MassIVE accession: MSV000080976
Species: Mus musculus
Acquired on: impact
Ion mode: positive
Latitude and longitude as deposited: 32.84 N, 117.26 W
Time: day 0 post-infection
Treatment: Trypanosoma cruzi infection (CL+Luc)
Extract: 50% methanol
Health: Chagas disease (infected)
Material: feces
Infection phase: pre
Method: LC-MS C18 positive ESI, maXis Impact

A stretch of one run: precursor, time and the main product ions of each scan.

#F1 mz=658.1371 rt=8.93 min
peakList = {89.0652: 38, 99.0851: 50, 108.0921: 38, 115.0804: 55, 117.0957: 88, 133.0905: 56, 157.1277: 62, 175.1379: 100, 177.1169: 59, 215.1666: 28, 221.1429: 47, 233.1772: 46, 389.2467: 45, 405.2509: 30, 407.2268: 28, 447.2930: 59, 479.2833: 31, 593.3881: 28, 600.4079: 37, 621.4150: 29, 623.3964: 33, 637.4026: 29}

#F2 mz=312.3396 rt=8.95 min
peakList = {88.0820: 81, 121.0320: 100, 167.0370: 32, 178.0561: 37, 196.0646: 40, 197.0494: 42}

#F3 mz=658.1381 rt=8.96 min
peakList = {87.0501: 32, 115.0801: 54, 117.0955: 100, 133.0915: 76, 144.0816: 41, 151.0895: 27, 157.1260: 35, 175.1380: 50, 177.1179: 29, 188.1074: 34, 233.1796: 53, 331.2089: 22, 375.2308: 24, 389.2506: 27, 447.2967: 50, 493.3031: 23, 505.3306: 42, 507.3185: 24, 521.3253: 26, 621.4152: 41, 623.4035: 23, 655.4363: 27}

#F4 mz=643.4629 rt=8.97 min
peakList = {87.0503: 44, 89.0659: 27, 99.0850: 71, 103.0432: 26, 115.0790: 26, 117.0944: 100, 133.0915: 68, 157.1264: 38, 175.1360: 85, 177.1139: 26, 233.1798: 46, 313.2031: 24, 389.2515: 29, 421.2389: 24, 447.2935: 57, 475.3074: 31, 505.3326: 45, 507.3264: 24, 579.3718: 32, 593.3821: 35, 640.0758: 30, 640.4238: 36}

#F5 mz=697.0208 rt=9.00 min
peakList = {87.0474: 22, 99.0861: 25, 108.0904: 34, 115.0813: 27, 117.0955: 82, 133.0906: 21, 157.1270: 50, 175.1371: 100, 186.1292: 30, 233.1758: 57, 291.2188: 18, 313.2031: 25, 331.2132: 29, 371.2410: 18, 389.2525: 42, 447.2906: 70, 505.3347: 52, 506.3348: 19, 561.3682: 22, 563.3759: 34, 621.4208: 35, 679.4607: 24}

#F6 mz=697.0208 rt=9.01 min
peakList = {87.0500: 21, 99.0859: 35, 103.0462: 17, 108.0907: 27, 115.0805: 34, 117.0957: 100, 157.1096: 17, 157.1264: 41, 175.1365: 63, 186.1304: 15, 233.1789: 44, 313.2021: 22, 331.2123: 19, 389.2510: 42, 447.2939: 41, 448.3016: 19, 505.3353: 47, 563.3796: 32, 621.4165: 21, 622.4242: 16, 679.4612: 25, 680.4623: 16}

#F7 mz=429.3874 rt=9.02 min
peakList = {163.0832: 5, 165.0685: 5, 165.0947: 100, 166.0981: 14, 184.8949: 5, 205.1275: 11, 427.3023: 12}

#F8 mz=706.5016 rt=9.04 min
peakList = {87.0513: 30, 89.0652: 40, 99.0842: 37, 115.0815: 55, 117.0958: 100, 131.0723: 19, 133.0905: 79, 144.0819: 24, 157.1255: 44, 175.1371: 85, 177.1154: 49, 233.1782: 44, 349.1833: 23, 377.2137: 21, 389.2415: 37, 391.2323: 23, 405.2435: 28, 505.3364: 22, 537.3262: 20, 653.4127: 20, 697.4333: 24, 703.4564: 20}

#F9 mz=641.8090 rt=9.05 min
peakList = {89.0628: 32, 99.0851: 38, 115.0793: 37, 117.0970: 100, 133.0918: 46, 157.1265: 34, 175.1376: 88, 177.1171: 27, 313.1942: 26, 331.2113: 29, 389.2529: 57, 437.2435: 33, 447.2928: 83, 503.3226: 22, 505.3382: 49, 553.3221: 30, 563.3774: 45, 611.3610: 61, 621.4148: 31, 639.4117: 87, 639.7479: 59, 640.0888: 43}

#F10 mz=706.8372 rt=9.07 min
peakList = {89.0652: 40, 99.0859: 61, 115.0816: 28, 117.0953: 100, 133.0875: 67, 144.0813: 34, 157.1253: 26, 166.0960: 27, 175.1375: 84, 177.1151: 42, 221.1413: 22, 233.1786: 32, 393.2116: 27, 447.2880: 22, 537.3253: 32, 563.3730: 31, 621.4229: 22, 637.4087: 23, 639.3911: 22, 649.1046: 29, 681.4443: 36, 703.7916: 22}

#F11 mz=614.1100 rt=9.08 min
peakList = {99.0854: 21, 117.0940: 52, 133.0924: 39, 175.1382: 37, 177.1162: 30, 223.0679: 55, 285.0136: 48, 286.0116: 25, 299.0649: 45, 331.2115: 24, 349.1835: 23, 355.0720: 100, 356.0734: 45, 357.0704: 27, 359.0352: 33, 371.1047: 37, 389.2519: 45, 447.2910: 46, 505.3361: 34, 563.3763: 35, 611.3920: 36, 611.8973: 31}

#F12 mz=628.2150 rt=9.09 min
peakList = {73.0529: 11, 167.0600: 10, 223.0666: 60, 224.0680: 16, 225.0466: 31, 267.0006: 8, 281.0535: 12, 285.0123: 45, 286.0124: 9, 297.0855: 9, 299.0647: 71, 300.0653: 17, 301.0623: 8, 355.0725: 100, 356.0732: 40, 357.0703: 19, 359.0302: 31, 360.0313: 10, 371.1041: 23, 372.1054: 8, 373.0879: 7, 429.0906: 10}

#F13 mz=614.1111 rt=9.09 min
peakList = {99.0854: 46, 117.0951: 84, 133.0914: 35, 175.1370: 57, 223.0662: 46, 233.1767: 57, 285.0123: 52, 313.1976: 47, 349.1843: 47, 355.0703: 75, 356.0717: 31, 359.0314: 30, 371.2386: 35, 389.2506: 61, 407.2267: 31, 447.2953: 100, 505.3304: 57, 563.3669: 52, 581.3499: 32, 611.3837: 48, 611.8900: 38, 612.4077: 33}

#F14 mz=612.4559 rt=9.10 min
peakList = {99.0853: 43, 115.0818: 31, 117.0968: 63, 133.0921: 59, 175.1367: 48, 225.0434: 27, 233.1793: 29, 285.0107: 45, 331.2117: 44, 349.1883: 57, 355.0728: 100, 371.0997: 24, 389.2462: 59, 447.2920: 51, 505.3359: 70, 563.3680: 36, 581.3539: 40, 609.3364: 38, 610.0667: 34, 610.3485: 30, 610.3924: 61, 610.7310: 38}

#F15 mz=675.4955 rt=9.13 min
peakList = {87.0495: 35, 89.0654: 28, 99.0836: 34, 115.0813: 45, 117.0950: 100, 133.0893: 51, 157.1271: 62, 175.1366: 80, 177.1148: 27, 188.1072: 21, 233.1767: 37, 389.2483: 26, 405.2473: 18, 421.2457: 19, 447.2914: 21, 507.3131: 17, 521.3243: 25, 563.3774: 32, 623.4018: 24, 637.4165: 17, 639.3851: 18, 673.4197: 17}

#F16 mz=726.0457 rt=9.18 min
peakList = {87.0502: 16, 99.0853: 22, 108.0908: 31, 115.0795: 26, 117.0951: 100, 133.0904: 20, 137.1105: 11, 157.1074: 16, 157.1261: 30, 175.1369: 58, 186.1268: 19, 233.1775: 39, 313.2021: 15, 371.2437: 10, 389.2491: 26, 447.2960: 32, 448.3020: 12, 505.3338: 43, 506.3380: 14, 563.3806: 28, 621.4251: 26, 679.4601: 19}

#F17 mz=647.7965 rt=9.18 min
peakList = {87.0510: 29, 89.0640: 39, 108.0899: 19, 115.0798: 31, 117.0956: 87, 133.0907: 46, 157.1279: 20, 175.1360: 100, 177.1152: 51, 186.1300: 17, 233.1768: 47, 377.2160: 24, 389.2562: 28, 393.2075: 22, 447.2946: 30, 491.3224: 16, 505.3282: 38, 563.3842: 26, 567.3362: 17, 621.4180: 16, 625.3768: 20, 644.7550: 45}

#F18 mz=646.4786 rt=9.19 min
peakList = {87.0496: 63, 99.0856: 56, 115.0799: 50, 117.0965: 84, 133.0910: 50, 157.1264: 43, 175.1354: 100, 177.1166: 37, 233.1786: 41, 377.2133: 27, 389.2534: 64, 393.2129: 37, 405.2537: 25, 447.2898: 41, 491.3184: 26, 505.3364: 50, 563.3715: 37, 609.3819: 30, 643.4052: 27, 643.6672: 29, 643.9106: 27, 644.7618: 26}

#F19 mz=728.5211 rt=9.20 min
peakList = {87.0495: 38, 99.0857: 31, 115.0800: 32, 117.0954: 100, 133.0920: 38, 157.1273: 42, 175.1365: 82, 177.1204: 22, 186.1289: 25, 233.1785: 34, 313.2024: 34, 331.2116: 26, 389.2537: 65, 390.2528: 18, 447.2937: 75, 448.2920: 18, 505.3346: 61, 506.3325: 21, 563.3745: 67, 621.4217: 41, 679.4612: 53, 680.4652: 20}

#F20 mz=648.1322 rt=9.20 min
peakList = {87.0511: 26, 89.0652: 23, 115.0790: 42, 117.0961: 100, 133.0902: 58, 157.1264: 36, 175.1371: 54, 177.1165: 31, 233.1816: 31, 331.2071: 22, 349.1884: 17, 367.2260: 17, 389.2546: 25, 393.2117: 24, 447.2957: 43, 448.2964: 20, 477.3044: 16, 505.3362: 31, 563.3763: 41, 564.3807: 18, 621.4134: 34, 625.3794: 22}

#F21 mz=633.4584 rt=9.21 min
peakList = {87.0498: 47, 99.0857: 25, 108.0917: 35, 115.0796: 50, 117.0949: 100, 133.0888: 52, 175.1388: 87, 177.1161: 24, 223.0706: 35, 233.1785: 29, 357.0712: 27, 377.2215: 27, 381.2285: 23, 387.2379: 25, 389.2491: 37, 391.2338: 23, 447.2917: 67, 521.3271: 28, 551.3417: 27, 563.3729: 44, 621.4152: 29, 631.9075: 24}

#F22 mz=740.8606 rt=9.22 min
peakList = {87.0499: 34, 99.0868: 39, 108.0905: 28, 117.0957: 100, 133.0911: 31, 157.1082: 33, 157.1257: 48, 175.1375: 95, 233.1788: 40, 380.2469: 29, 389.2547: 38, 409.2717: 46, 438.2887: 43, 447.2929: 47, 467.3130: 31, 496.3307: 42, 505.3331: 38, 525.3503: 38, 563.3801: 43, 621.4237: 42, 679.4591: 35, 737.4972: 41}

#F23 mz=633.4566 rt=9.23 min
peakList = {87.0502: 34, 89.0656: 48, 99.0846: 38, 108.0889: 20, 115.0793: 26, 117.0954: 100, 133.0908: 43, 157.1284: 42, 175.1341: 54, 233.1739: 31, 349.1879: 18, 355.0759: 17, 357.0671: 33, 389.2545: 42, 407.2300: 22, 419.2541: 18, 432.2635: 18, 447.2917: 36, 505.3365: 38, 563.3734: 46, 621.4247: 27, 631.9009: 34}

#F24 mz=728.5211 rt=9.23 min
peakList = {87.0502: 30, 99.0851: 39, 115.0798: 27, 117.0955: 100, 133.0895: 32, 157.1067: 36, 157.1275: 44, 175.1363: 60, 177.1184: 27, 186.1280: 39, 233.1792: 37, 313.2008: 31, 389.2533: 75, 390.2578: 21, 447.2954: 67, 448.2995: 20, 505.3305: 63, 563.3760: 50, 564.3785: 20, 621.4157: 44, 679.4606: 37, 725.4625: 26}

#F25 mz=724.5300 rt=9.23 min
peakList = {87.0497: 26, 89.0652: 17, 99.0844: 35, 108.0900: 30, 115.0804: 35, 117.0951: 100, 133.0902: 37, 157.1062: 18, 157.1269: 33, 175.1369: 85, 177.1160: 32, 186.1290: 15, 233.1781: 43, 331.2119: 15, 389.2526: 31, 393.2126: 14, 447.2913: 39, 505.3356: 39, 563.3781: 33, 621.4164: 28, 679.4561: 16, 680.4643: 15}

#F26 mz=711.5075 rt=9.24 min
peakList = {87.0489: 48, 89.0641: 39, 99.0854: 40, 108.0906: 19, 115.0813: 40, 117.0948: 100, 133.0901: 58, 144.0806: 29, 151.0910: 22, 157.1264: 42, 175.1361: 62, 221.1425: 18, 233.1767: 37, 363.2053: 19, 419.2677: 19, 421.2444: 21, 476.2988: 19, 637.4127: 22, 653.4095: 26, 681.4399: 21, 708.1315: 19, 708.4609: 32}

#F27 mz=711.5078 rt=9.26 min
peakList = {87.0491: 40, 89.0647: 43, 99.0859: 46, 115.0794: 34, 117.0963: 100, 133.0900: 94, 144.0829: 25, 157.1255: 33, 175.1363: 64, 177.1167: 60, 195.1209: 23, 233.1787: 45, 435.2580: 30, 449.2763: 24, 595.3691: 26, 609.3798: 34, 623.3971: 24, 637.4181: 23, 667.4263: 28, 683.4207: 23, 708.4651: 31, 709.4716: 29}

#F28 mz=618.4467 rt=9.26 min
peakList = {87.0503: 36, 89.0651: 48, 99.0848: 58, 108.0906: 31, 115.0799: 33, 117.0959: 100, 133.0904: 32, 175.1365: 62, 177.1159: 25, 233.1798: 32, 363.2016: 27, 389.2495: 48, 421.2421: 26, 433.2760: 25, 447.2914: 51, 448.2924: 26, 477.9869: 24, 505.3356: 40, 535.3456: 28, 540.0104: 34, 595.3627: 27, 609.3877: 25}

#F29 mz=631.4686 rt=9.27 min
peakList = {87.0486: 50, 89.0669: 30, 108.0906: 38, 115.0787: 38, 117.0960: 97, 133.0907: 53, 157.1257: 36, 175.1364: 60, 233.1774: 53, 299.0625: 35, 313.2004: 47, 349.1871: 40, 355.0723: 67, 356.0789: 42, 389.2491: 92, 407.2234: 41, 447.2924: 100, 505.3319: 86, 563.3696: 46, 621.4175: 50, 629.4113: 67, 629.7472: 46}

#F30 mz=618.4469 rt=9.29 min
peakList = {89.0667: 34, 115.0799: 24, 117.0942: 69, 133.0896: 56, 157.1262: 30, 175.1366: 72, 233.1784: 54, 313.1982: 36, 331.2086: 33, 363.2014: 54, 389.2540: 100, 396.2508: 33, 447.2938: 99, 479.2851: 37, 483.3062: 26, 505.3345: 65, 512.3233: 29, 537.3191: 27, 540.0057: 34, 541.3476: 24, 563.3735: 36, 595.3709: 33}

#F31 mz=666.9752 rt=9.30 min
peakList = {87.0492: 100, 89.0652: 34, 103.0422: 16, 108.0902: 17, 115.0814: 16, 117.0951: 72, 133.0897: 28, 157.1251: 19, 175.1359: 27, 177.1164: 18, 233.1798: 24, 313.1990: 15, 361.2200: 15, 389.2465: 17, 447.2909: 17, 463.2911: 17, 505.3358: 20, 609.3813: 16, 663.4136: 15, 664.1003: 27, 664.4320: 36, 664.7769: 26}

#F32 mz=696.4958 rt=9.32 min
peakList = {87.0503: 19, 89.0658: 23, 99.0856: 26, 108.0900: 25, 115.0804: 46, 117.0953: 100, 133.0897: 50, 144.0811: 26, 157.1270: 30, 175.1369: 60, 177.1150: 32, 186.1274: 17, 233.1785: 28, 255.1591: 18, 291.2185: 19, 389.2512: 19, 445.2797: 17, 447.2937: 47, 479.2847: 17, 505.3310: 18, 563.3766: 34, 693.4615: 31}

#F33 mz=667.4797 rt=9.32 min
peakList = {87.0496: 65, 89.0655: 38, 99.0850: 27, 115.0800: 22, 117.0953: 100, 133.0897: 46, 157.1277: 25, 175.1364: 55, 177.1171: 20, 233.1799: 28, 389.2544: 21, 447.2985: 26, 497.3211: 22, 505.3320: 23, 537.3265: 22, 563.3727: 17, 621.4204: 28, 623.3943: 19, 637.4191: 18, 664.1081: 21, 664.4418: 31, 664.7722: 23}

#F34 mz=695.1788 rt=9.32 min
peakList = {87.0492: 53, 89.0643: 35, 99.0862: 51, 115.0788: 47, 117.0958: 100, 133.0917: 66, 157.1277: 40, 175.1370: 84, 177.1143: 29, 233.1783: 56, 313.2029: 30, 389.2468: 31, 391.2366: 24, 417.2623: 25, 447.2911: 32, 505.3351: 45, 563.3797: 37, 621.4222: 28, 679.4604: 28, 692.7817: 46, 693.1201: 48, 693.4532: 40}

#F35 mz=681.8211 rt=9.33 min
peakList = {87.0499: 34, 89.0635: 28, 99.0853: 41, 115.0815: 44, 117.0962: 100, 133.0898: 60, 157.1252: 19, 175.1354: 51, 177.1144: 26, 233.1761: 18, 391.2374: 17, 395.2542: 18, 433.2790: 23, 446.2856: 20, 447.2987: 33, 463.2903: 20, 505.3376: 29, 563.3718: 34, 579.3673: 18, 667.4189: 18, 678.7808: 19, 679.4548: 32}

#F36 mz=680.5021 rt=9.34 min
peakList = {99.0844: 38, 115.0792: 64, 117.0955: 90, 133.0896: 78, 144.0814: 32, 157.1267: 64, 175.1365: 100, 177.1173: 83, 233.1779: 56, 389.2521: 58, 429.2837: 31, 447.2938: 41, 468.2946: 34, 505.3293: 48, 607.4065: 34, 621.4188: 36, 637.4136: 36, 677.4070: 43, 677.4479: 35, 678.1023: 41, 678.4442: 41, 678.7717: 52}

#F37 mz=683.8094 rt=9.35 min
peakList = {89.0651: 20, 99.0860: 34, 115.0801: 48, 117.0954: 100, 133.0895: 61, 144.0820: 19, 157.1261: 35, 175.1360: 60, 177.1156: 33, 233.1777: 39, 371.2404: 21, 389.2512: 41, 433.2720: 23, 439.2825: 20, 447.2922: 46, 505.3337: 35, 563.3763: 34, 621.4170: 18, 665.4410: 18, 679.4702: 25, 680.4672: 23, 681.4431: 29}

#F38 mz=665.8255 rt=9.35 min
peakList = {87.0484: 79, 89.0636: 34, 99.0858: 75, 108.0907: 33, 115.0799: 51, 117.0955: 100, 133.0901: 82, 157.1257: 49, 175.1360: 73, 177.1133: 43, 233.1798: 33, 505.3361: 41, 512.3264: 30, 535.3486: 25, 551.3383: 30, 563.3729: 39, 565.3581: 27, 593.3906: 30, 653.4067: 28, 663.4278: 36, 663.7554: 28, 664.0922: 27}

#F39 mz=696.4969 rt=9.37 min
peakList = {87.0501: 34, 89.0650: 26, 99.0866: 26, 108.0903: 19, 115.0803: 21, 117.0960: 55, 133.0899: 22, 157.1274: 16, 175.1369: 48, 177.1156: 23, 389.2514: 29, 447.2985: 24, 455.2819: 16, 505.3343: 40, 563.3760: 34, 621.4185: 23, 655.3887: 29, 692.7815: 27, 693.1186: 66, 693.4490: 100, 693.7849: 47, 694.1204: 22}

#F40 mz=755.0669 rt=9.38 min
peakList = {99.0855: 20, 108.0909: 23, 115.0797: 36, 117.0955: 100, 133.0905: 25, 157.1098: 20, 157.1260: 42, 175.1356: 81, 177.1173: 16, 186.1273: 23, 233.1791: 56, 291.2202: 16, 313.2014: 16, 331.2110: 21, 389.2545: 41, 447.2922: 53, 505.3335: 54, 563.3769: 42, 621.4222: 35, 679.4592: 28, 737.5062: 19, 751.8176: 15}

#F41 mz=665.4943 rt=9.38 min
peakList = {87.0489: 66, 99.0844: 34, 115.0798: 56, 117.0961: 100, 133.0896: 39, 144.0816: 30, 175.1364: 70, 177.1163: 53, 233.1779: 31, 389.2554: 60, 393.2158: 25, 405.2493: 25, 447.2890: 48, 451.2500: 25, 505.3328: 42, 509.2921: 28, 549.3587: 28, 563.3743: 26, 607.4085: 26, 621.4185: 27, 663.4280: 49, 663.7629: 40}

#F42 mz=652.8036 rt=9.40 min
peakList = {89.0651: 44, 99.0854: 27, 115.0806: 71, 117.0949: 100, 133.0900: 53, 157.1258: 32, 175.1362: 73, 177.1144: 22, 233.1777: 45, 313.2035: 23, 349.1835: 38, 389.2486: 40, 409.2628: 22, 418.2580: 30, 419.2627: 23, 447.2919: 74, 505.3329: 70, 523.3057: 35, 563.3670: 44, 621.4197: 34, 649.4250: 29, 649.7636: 23}

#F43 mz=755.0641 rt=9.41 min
peakList = {87.0491: 16, 99.0859: 29, 115.0788: 28, 117.0964: 100, 157.1066: 21, 157.1267: 40, 175.1371: 82, 186.1278: 29, 233.1779: 35, 313.2025: 14, 331.2127: 13, 389.2540: 46, 447.2947: 53, 448.2986: 14, 503.3167: 13, 505.3361: 63, 506.3389: 18, 563.3785: 50, 621.4211: 38, 622.4196: 14, 679.4589: 26, 737.5037: 21}

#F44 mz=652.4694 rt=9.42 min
peakList = {87.0507: 30, 99.0859: 52, 108.0907: 22, 115.0801: 41, 117.0957: 100, 133.0896: 52, 157.1278: 32, 175.1372: 65, 177.1156: 23, 233.1749: 22, 349.1846: 26, 389.2517: 62, 447.2945: 75, 448.2938: 27, 505.3315: 72, 523.3124: 22, 563.3744: 45, 621.4142: 26, 639.3943: 29, 648.9443: 28, 649.4324: 40, 649.7574: 28}

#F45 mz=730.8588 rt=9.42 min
peakList = {87.0495: 42, 89.0648: 20, 99.0856: 37, 115.0800: 36, 117.0964: 100, 133.0894: 64, 144.0837: 19, 151.0894: 19, 157.1267: 61, 175.1375: 84, 233.1784: 37, 377.2181: 19, 439.2805: 19, 507.3174: 24, 563.3793: 21, 623.3981: 20, 653.4073: 19, 678.4520: 18, 711.4518: 21, 727.4717: 35, 728.4932: 26, 729.0147: 19}

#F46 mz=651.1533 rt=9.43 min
peakList = {89.0653: 29, 115.0787: 48, 117.0944: 100, 133.0900: 64, 157.1259: 30, 175.1371: 71, 233.1776: 61, 331.2068: 39, 360.2169: 28, 371.2419: 29, 389.2540: 59, 447.2952: 63, 505.3396: 51, 563.3724: 56, 621.4219: 51, 639.3915: 31, 648.4360: 65, 648.6840: 52, 648.7556: 67, 648.9468: 40, 649.0928: 77, 649.4278: 68}

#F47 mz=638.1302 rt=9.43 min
peakList = {99.0847: 53, 115.0809: 49, 117.0960: 100, 133.0911: 32, 157.1247: 34, 175.1378: 67, 177.1179: 38, 233.1793: 56, 284.8179: 32, 389.2471: 38, 419.2635: 28, 447.2878: 41, 448.2985: 33, 483.8056: 28, 505.3335: 53, 563.3773: 55, 595.3687: 27, 621.4078: 38, 634.7466: 30, 635.4154: 63, 635.6647: 61, 635.9112: 61}

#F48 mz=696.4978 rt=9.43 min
peakList = {87.0493: 100, 99.0855: 29, 108.0912: 22, 115.0806: 26, 117.0969: 59, 133.0898: 34, 157.1087: 20, 157.1236: 25, 175.1365: 40, 203.1317: 16, 233.1777: 22, 389.2515: 20, 447.2944: 20, 505.3343: 16, 639.4274: 28, 639.7631: 25, 675.4502: 27, 679.4585: 17, 692.7836: 26, 693.1206: 92, 693.4525: 78, 693.7880: 39}

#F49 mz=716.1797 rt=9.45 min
peakList = {87.0484: 21, 89.0652: 27, 99.0852: 48, 108.0911: 25, 115.0801: 28, 117.0959: 100, 133.0903: 44, 157.1257: 42, 175.1382: 46, 177.1144: 33, 233.1789: 35, 349.1840: 22, 389.2458: 18, 391.2388: 18, 463.2903: 19, 535.3506: 20, 609.3832: 18, 653.4083: 19, 681.4335: 22, 683.4253: 17, 695.4454: 17, 713.1445: 19}

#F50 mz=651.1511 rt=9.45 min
peakList = {87.0499: 29, 99.0848: 23, 117.0958: 67, 133.0911: 24, 175.1376: 46, 233.1794: 24, 313.2016: 25, 349.1830: 21, 371.2406: 25, 389.2526: 54, 407.2261: 24, 447.2878: 53, 505.3298: 48, 563.3801: 48, 621.4132: 41, 648.0600: 25, 648.4439: 52, 648.6893: 56, 648.7578: 100, 648.9329: 28, 649.0908: 96, 649.4290: 67}

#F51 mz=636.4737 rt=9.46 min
peakList = {87.0491: 34, 115.0803: 34, 117.0955: 53, 133.0895: 31, 157.1229: 27, 175.1364: 63, 186.1259: 30, 233.1797: 49, 371.2456: 33, 389.2520: 57, 421.2439: 33, 429.2848: 32, 433.2782: 27, 447.2937: 100, 483.3067: 27, 505.3372: 54, 563.3713: 51, 595.3676: 31, 621.4164: 31, 634.0863: 30, 634.4230: 54, 634.7464: 31}

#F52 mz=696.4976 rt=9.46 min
peakList = {87.0494: 97, 99.0853: 46, 115.0796: 18, 117.0956: 87, 133.0902: 47, 157.1265: 46, 175.1367: 76, 233.1751: 37, 313.2013: 17, 446.2903: 21, 447.2892: 26, 505.3341: 19, 593.3915: 17, 639.4339: 22, 639.7526: 18, 640.0939: 18, 692.7839: 27, 693.1205: 100, 693.4511: 73, 693.7892: 47, 694.1177: 20, 694.4524: 18}

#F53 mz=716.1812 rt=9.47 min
peakList = {89.0640: 31, 99.0852: 62, 108.0916: 20, 115.0792: 37, 117.0951: 100, 133.0904: 49, 144.0808: 22, 151.0886: 22, 157.1264: 40, 175.1377: 63, 177.1166: 50, 233.1770: 35, 388.2428: 22, 405.2480: 24, 447.2885: 29, 449.2717: 20, 563.3729: 19, 595.3706: 20, 651.4233: 21, 695.4624: 28, 712.7932: 24, 713.4807: 20}

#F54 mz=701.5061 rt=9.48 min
peakList = {87.0496: 25, 89.0656: 13, 99.0838: 15, 115.0803: 19, 117.0954: 61, 133.0889: 33, 151.0896: 12, 157.1282: 20, 175.1360: 42, 177.1144: 21, 233.1781: 27, 391.2362: 14, 419.2664: 11, 609.3857: 13, 621.4181: 11, 637.4183: 16, 679.4659: 11, 697.4396: 13, 698.1320: 12, 698.4550: 100, 698.9536: 65, 699.4595: 32}

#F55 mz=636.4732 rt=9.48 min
peakList = {87.0496: 24, 99.0867: 32, 117.0958: 100, 133.0896: 28, 157.1104: 36, 175.1357: 45, 177.1153: 21, 233.1769: 31, 313.2033: 24, 331.2112: 21, 380.2522: 18, 389.2504: 48, 447.2939: 67, 505.3361: 53, 512.3288: 24, 537.3263: 23, 563.3815: 41, 595.3676: 20, 621.4206: 28, 634.0826: 57, 634.4203: 41, 634.7477: 37}

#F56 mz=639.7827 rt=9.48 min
peakList = {115.0806: 31, 117.0957: 79, 133.0910: 42, 157.1255: 26, 175.1367: 54, 186.1279: 26, 284.8159: 26, 305.1591: 28, 313.2013: 31, 331.2128: 40, 367.2208: 30, 371.2475: 32, 389.2526: 73, 396.2408: 29, 447.2914: 100, 505.3344: 62, 512.3227: 33, 563.3745: 54, 621.4191: 41, 637.6874: 62, 637.9308: 78, 638.1847: 34}

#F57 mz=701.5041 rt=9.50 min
peakList = {87.0494: 16, 89.0656: 23, 99.0867: 19, 115.0793: 23, 117.0952: 66, 133.0905: 50, 144.0815: 16, 157.1260: 34, 166.0963: 15, 175.1362: 64, 177.1161: 16, 233.1773: 36, 389.2491: 27, 419.2634: 18, 447.2870: 16, 563.3763: 18, 653.4121: 16, 698.1262: 17, 698.4540: 100, 698.7965: 18, 698.9525: 70, 699.4597: 30}

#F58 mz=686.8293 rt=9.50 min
peakList = {87.0490: 30, 89.0642: 32, 99.0859: 49, 115.0800: 29, 117.0958: 100, 133.0902: 46, 157.1267: 56, 175.1364: 71, 177.1185: 31, 233.1789: 26, 389.2573: 23, 447.2932: 24, 449.2730: 21, 505.3304: 22, 609.3861: 21, 667.4330: 24, 683.4406: 36, 684.1265: 23, 684.4562: 27, 684.7189: 22, 684.9684: 33, 685.2196: 27}

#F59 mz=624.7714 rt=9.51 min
peakList = {117.0962: 20, 133.0916: 8, 157.1071: 7, 157.1268: 13, 175.1369: 13, 233.1762: 9, 313.2014: 11, 331.2117: 10, 374.2301: 8, 375.2362: 7, 389.2533: 17, 432.2694: 7, 435.2581: 8, 447.2932: 19, 493.3013: 9, 505.3337: 16, 540.0046: 10, 563.3792: 13, 609.3871: 9, 621.4205: 15, 622.0291: 100, 623.0324: 21}

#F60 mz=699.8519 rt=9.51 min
peakList = {87.0487: 36, 99.0862: 31, 115.0807: 44, 117.0951: 100, 133.0904: 67, 157.1273: 48, 175.1374: 62, 177.1163: 56, 233.1781: 46, 389.2477: 36, 419.2619: 28, 447.2904: 39, 505.3339: 30, 563.3689: 27, 607.3945: 26, 665.4406: 32, 679.4584: 27, 696.4674: 46, 696.9736: 25, 697.4509: 48, 697.7914: 63, 698.1209: 43}

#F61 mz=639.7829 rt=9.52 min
peakList = {99.0878: 32, 115.0780: 33, 117.0956: 88, 175.1364: 72, 186.1273: 29, 233.1783: 30, 313.2034: 33, 389.2542: 56, 421.2422: 27, 447.2951: 70, 483.3015: 28, 496.3281: 32, 504.3265: 35, 505.3388: 53, 563.3780: 52, 564.3779: 35, 621.4155: 49, 637.1846: 35, 637.4325: 80, 637.6785: 100, 637.9330: 52, 638.1800: 50}

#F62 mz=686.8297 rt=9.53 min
peakList = {87.0496: 31, 89.0645: 29, 99.0848: 43, 108.0895: 23, 115.0787: 38, 117.0952: 100, 133.0900: 63, 157.1254: 33, 175.1365: 61, 177.1164: 34, 233.1773: 26, 389.2492: 27, 391.2361: 24, 446.2849: 27, 447.2882: 23, 563.3723: 27, 621.4165: 26, 679.4626: 24, 683.7868: 25, 684.4546: 29, 684.9612: 44, 685.2143: 46}

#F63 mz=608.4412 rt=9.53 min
peakList = {87.0509: 28, 99.0858: 27, 115.0813: 33, 117.0955: 100, 157.1267: 46, 175.1375: 77, 313.2007: 36, 331.2155: 35, 333.1936: 35, 371.2388: 30, 389.2511: 75, 391.2305: 48, 439.2795: 27, 447.2945: 70, 449.2671: 26, 468.2993: 40, 505.3359: 83, 507.3119: 40, 526.3478: 36, 563.3777: 68, 565.3623: 50, 605.3993: 38}
